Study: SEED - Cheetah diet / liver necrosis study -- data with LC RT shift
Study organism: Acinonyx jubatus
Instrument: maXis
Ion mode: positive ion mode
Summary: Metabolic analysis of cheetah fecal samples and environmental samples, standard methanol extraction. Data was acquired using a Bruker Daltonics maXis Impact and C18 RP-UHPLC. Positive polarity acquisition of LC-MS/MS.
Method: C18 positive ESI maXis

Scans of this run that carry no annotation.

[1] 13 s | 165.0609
68.9827 : 22
83.0341 : 7
84.9601 : 100
86.9924 : 20
88.9515 : 4
99.0287 : 21
100.0284 : 5
102.9705 : 11
105.0019 : 8
110.0086 : 4
117.0394 : 27
120.9770 : 4
123.0119 : 5
127.0245 : 10
128.0173 : 5
135.0491 : 11
136.9970 : 6
145.0350 : 11

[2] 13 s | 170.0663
66.0201 : 5
68.9827 : 75
69.9830 : 18
70.9807 : 10
82.0145 : 7
84.9601 : 30
86.9929 : 100
87.9938 : 10
88.9913 : 6
96.9887 : 18
98.9859 : 6
99.0282 : 13
100.0243 : 6
105.0034 : 67
106.0043 : 9
107.0011 : 9
110.0095 : 30
117.0393 : 10
123.0150 : 15
128.0197 : 28
135.0506 : 7
146.0305 : 9

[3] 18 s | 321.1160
85.0296 : 6
97.0290 : 7
110.9772 : 7
116.9867 : 9
127.0400 : 8
128.9858 : 8
137.0305 : 5
141.0676 : 8
143.0022 : 5
144.9807 : 12
148.0390 : 5
157.0125 : 5
160.0962 : 24
161.0940 : 6
162.9925 : 8
170.9975 : 6
172.9834 : 7
173.9566 : 5
219.0154 : 6
245.0637 : 12
319.1009 : 16
321.1148 : 100

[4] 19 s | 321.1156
85.0314 : 4
97.0318 : 4
98.9749 : 16
110.9772 : 5
112.9910 : 5
126.9482 : 4
131.0038 : 4
137.0090 : 4
154.9669 : 4
160.0956 : 18
170.9619 : 5
170.9972 : 7
172.9810 : 5
219.0176 : 4
231.0176 : 4
237.0306 : 7
255.0240 : 4
319.0995 : 8
321.1159 : 100

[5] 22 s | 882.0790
229.0333 : 12
261.0579 : 100
261.0957 : 25
262.0593 : 13
262.0957 : 7
644.0123 : 4

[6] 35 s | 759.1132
121.0646 : 22
138.0910 : 17
140.0673 : 7
622.0281 : 100
623.0367 : 17

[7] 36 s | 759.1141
121.0643 : 27
138.0908 : 7
139.0954 : 6
140.0699 : 5
622.0310 : 100
623.0307 : 16

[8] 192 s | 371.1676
70.0642 : 4
158.9985 : 4
185.0429 : 20
203.0532 : 7
313.1332 : 4
369.1511 : 9
371.1669 : 100

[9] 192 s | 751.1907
283.0457 : 10
327.0728 : 26
369.1577 : 4
371.1650 : 6
389.0202 : 5
395.0388 : 5
403.1589 : 6
407.0314 : 8
411.0901 : 5
429.1018 : 41
430.1022 : 7
447.1127 : 100
448.1143 : 16
449.1189 : 11
635.1849 : 8
747.0297 : 4
751.1875 : 36

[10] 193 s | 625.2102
477.9900 : 6
540.0063 : 13
558.0161 : 4
622.0287 : 100
623.0316 : 26

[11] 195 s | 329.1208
133.1014 : 6
149.1015 : 5
153.0179 : 9
160.9909 : 7
163.0398 : 8
167.0710 : 12
219.0203 : 5
229.0490 : 6
329.1193 : 100

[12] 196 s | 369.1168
107.0486 : 25
123.0433 : 25
139.0386 : 31
147.0453 : 28
151.0394 : 76
153.0542 : 50
163.0394 : 100
167.0710 : 74
179.0032 : 32
179.0252 : 31
189.0508 : 32
201.0026 : 25
203.0528 : 48
208.0380 : 24
209.0137 : 29
227.0214 : 31
241.0453 : 45
242.0342 : 54
247.0595 : 48
251.0467 : 31

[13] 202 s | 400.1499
85.0286 : 11
98.9747 : 7
115.9613 : 7
143.0012 : 9
158.9958 : 13
201.0072 : 24
203.0547 : 7
219.0189 : 16
221.0117 : 8
231.0148 : 9
249.0315 : 12
267.0397 : 9
271.1150 : 33
287.0819 : 16
291.0392 : 60
292.0492 : 9
305.0907 : 24
309.0479 : 17
333.0793 : 60
335.0955 : 100
336.0943 : 9
365.0601 : 14

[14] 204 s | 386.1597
70.0659 : 6
123.0457 : 10
147.0426 : 7
149.0602 : 6
165.0551 : 4
171.0990 : 13
177.0542 : 100
178.0581 : 12
207.0635 : 5
329.1003 : 11

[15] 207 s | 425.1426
150.0773 : 71
153.0554 : 25
159.0009 : 31
185.0220 : 25
185.0801 : 29
259.1170 : 44
425.1400 : 100

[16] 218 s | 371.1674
95.0844 : 5
107.0830 : 5
109.0998 : 7
133.1033 : 6
145.0296 : 10
153.0928 : 6
158.9978 : 9
175.1461 : 8
177.0552 : 11
219.0182 : 5
355.1694 : 10
369.1499 : 21
371.1683 : 100

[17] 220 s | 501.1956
219.0204 : 4
317.0848 : 100
318.0859 : 7
501.1948 : 54

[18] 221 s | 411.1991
97.0628 : 2
153.1284 : 2
158.9997 : 2
203.0531 : 28
229.1202 : 3
409.1838 : 40
411.1987 : 100

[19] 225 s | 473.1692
98.9760 : 31
116.9858 : 8
158.9968 : 27
177.0075 : 10
219.0175 : 5
247.1011 : 23
248.1041 : 5
265.1123 : 33
266.1151 : 5
283.1224 : 18
284.1246 : 8
307.1215 : 100
308.1247 : 20
325.1324 : 73
326.1351 : 17
367.1378 : 6
427.1620 : 8
471.2231 : 6

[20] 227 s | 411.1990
158.9979 : 6
177.0070 : 5
409.1468 : 4
409.1820 : 10
411.1992 : 100

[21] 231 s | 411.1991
127.0380 : 6
153.0189 : 4
158.9962 : 9
189.0823 : 4
201.0075 : 5
211.1730 : 4
217.1622 : 4
219.0159 : 4
285.1385 : 4
347.0940 : 8
355.1732 : 5
409.1837 : 87
411.2000 : 100

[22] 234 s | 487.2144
185.0416 : 36
303.0507 : 100
304.0528 : 11
324.0241 : 28
325.0313 : 26
326.0355 : 5
340.9967 : 29
341.9982 : 9
359.0085 : 15
377.0195 : 37
378.0212 : 9
395.0293 : 25
396.0353 : 6
401.0236 : 4
419.0318 : 6
487.2149 : 22

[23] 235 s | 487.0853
185.0416 : 13
249.0820 : 7
267.0908 : 12
285.1017 : 12
303.0497 : 100
304.0538 : 12
309.1001 : 13
324.0208 : 8
325.0320 : 15
326.0333 : 8
327.1089 : 6
340.9978 : 17
359.0071 : 17
377.0182 : 27
395.0252 : 12
487.0840 : 35

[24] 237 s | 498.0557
158.9979 : 7
303.0500 : 100
304.0545 : 14
319.0500 : 4
325.0326 : 24
340.9985 : 11
359.0106 : 19
377.0186 : 31
378.0265 : 6
395.0297 : 26
396.0344 : 10
419.0291 : 4

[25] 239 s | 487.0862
81.0723 : 49
110.9753 : 57
145.1005 : 50
153.0199 : 55
153.0550 : 65
195.0659 : 61
303.0505 : 47
335.0894 : 48
357.1862 : 100
485.2368 : 48

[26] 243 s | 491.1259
158.9969 : 12
201.0081 : 23
219.0172 : 20
237.0301 : 12
238.9540 : 9
249.1186 : 10
256.9646 : 8
267.1284 : 14
285.1363 : 24
291.1273 : 11
298.9734 : 20
309.1378 : 20
316.9849 : 17
321.1400 : 10
327.1463 : 8
347.0841 : 15
365.0941 : 25
411.1692 : 100
412.1731 : 16
489.2255 : 12
489.2734 : 13
491.1248 : 97

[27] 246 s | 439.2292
135.1189 : 3
153.0186 : 8
193.0767 : 3
201.0411 : 4
203.0531 : 8
259.1715 : 4
273.0730 : 4
274.0760 : 9
275.0829 : 4
331.2159 : 3
397.1844 : 11
437.2157 : 12
439.2296 : 100

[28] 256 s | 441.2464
98.9753 : 3
203.0547 : 4
439.1640 : 4
439.2284 : 38
441.2463 : 100

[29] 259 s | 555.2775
129.1048 : 3
133.1026 : 3
177.0052 : 3
203.1790 : 3
241.2209 : 4
335.0950 : 12
336.0956 : 3
393.2213 : 3
439.9395 : 3
553.2641 : 8
555.2770 : 100

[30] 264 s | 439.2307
203.0510 : 3
205.0550 : 2
259.1635 : 3
277.1812 : 3
369.1893 : 6
437.2113 : 3
439.2324 : 100
